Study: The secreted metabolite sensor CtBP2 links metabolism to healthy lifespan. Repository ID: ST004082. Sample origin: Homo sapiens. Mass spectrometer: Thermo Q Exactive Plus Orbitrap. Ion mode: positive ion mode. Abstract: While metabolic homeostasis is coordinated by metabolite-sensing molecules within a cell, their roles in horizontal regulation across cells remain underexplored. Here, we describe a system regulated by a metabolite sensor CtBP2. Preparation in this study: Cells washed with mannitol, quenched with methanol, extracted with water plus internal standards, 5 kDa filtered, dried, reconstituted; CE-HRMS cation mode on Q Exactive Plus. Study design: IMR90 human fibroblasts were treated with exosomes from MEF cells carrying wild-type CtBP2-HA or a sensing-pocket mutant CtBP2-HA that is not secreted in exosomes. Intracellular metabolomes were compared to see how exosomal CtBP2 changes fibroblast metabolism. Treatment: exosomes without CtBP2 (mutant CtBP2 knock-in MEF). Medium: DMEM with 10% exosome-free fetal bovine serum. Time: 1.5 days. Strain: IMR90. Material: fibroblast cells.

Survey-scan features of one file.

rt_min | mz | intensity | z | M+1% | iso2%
18.04 | 74.096 | 6.6e4 | - | - | -
18.04 | 177.623 | 4.1e4 | - | - | -
18.04 | 391.626 | 2.6e4 | - | - | -
18.04 | 394.123 | 2.3e4 | - | - | -
18.04 | 157.086 | 2.2e4 | - | - | -
18.05 | 375.149 | 5.4e4 | - | - | -
18.05 | 667.086 | 5.1e4 | - | - | -
18.05 | 252.068 | 3.8e4 | - | - | -
18.05 | 210.097 | 2.6e4 | - | - | -
18.05 | 265.175 | 2.5e4 | - | - | -
18.05 | 483.666 | 2.2e4 | - | - | -
18.05 | 228.107 | 2.0e4 | - | - | -
18.05 | 115.039 | 2.0e4 | - | - | -
18.05 | 377.147 | 1.6e4 | - | - | -
18.06 | 293.099 | 1.0e5 | 2 | 31 | -
18.06 | 392.626 | 1.0e5 | 2 | 68 | -
18.06 | 439.228 | 4.0e4 | - | - | -
18.06 | 283.068 | 2.3e4 | - | - | -
18.06 | 184.073 | 2.0e4 | - | - | -
18.06 | 220.123 | 1.7e4 | - | - | -
18.06 | 61.040 | 1.4e4 | - | - | -
18.06 | 330.139 | 1.3e4 | - | - | -
18.07 | 389.122 | 6.2e4 | - | - | -
18.07 | 418.076 | 5.9e4 | - | - | -
18.07 | 231.026 | 2.3e4 | - | - | -
18.07 | 303.083 | 2.1e4 | - | - | -
18.07 | 351.187 | 2.1e4 | - | - | -
18.07 | 414.082 | 2.0e4 | - | - | -
18.07 | 389.150 | 1.8e4 | - | - | -
18.07 | 371.190 | 1.5e4 | - | - | -
18.07 | 461.210 | 1.3e4 | - | - | -
18.08 | 202.059 | 4.8e4 | 2 | 15 | -
18.08 | 61.028 | 4.6e4 | - | - | -
18.08 | 258.110 | 2.5e4 | - | - | -
18.08 | 300.087 | 2.0e4 | - | - | -
18.08 | 113.060 | 2.0e4 | - | - | -
18.08 | 395.086 | 1.6e4 | - | - | -
18.08 | 242.099 | 1.6e4 | - | - | -
18.08 | 300.586 | 1.4e4 | - | - | -
18.08 | 194.071 | 6.7e4 | - | - | -
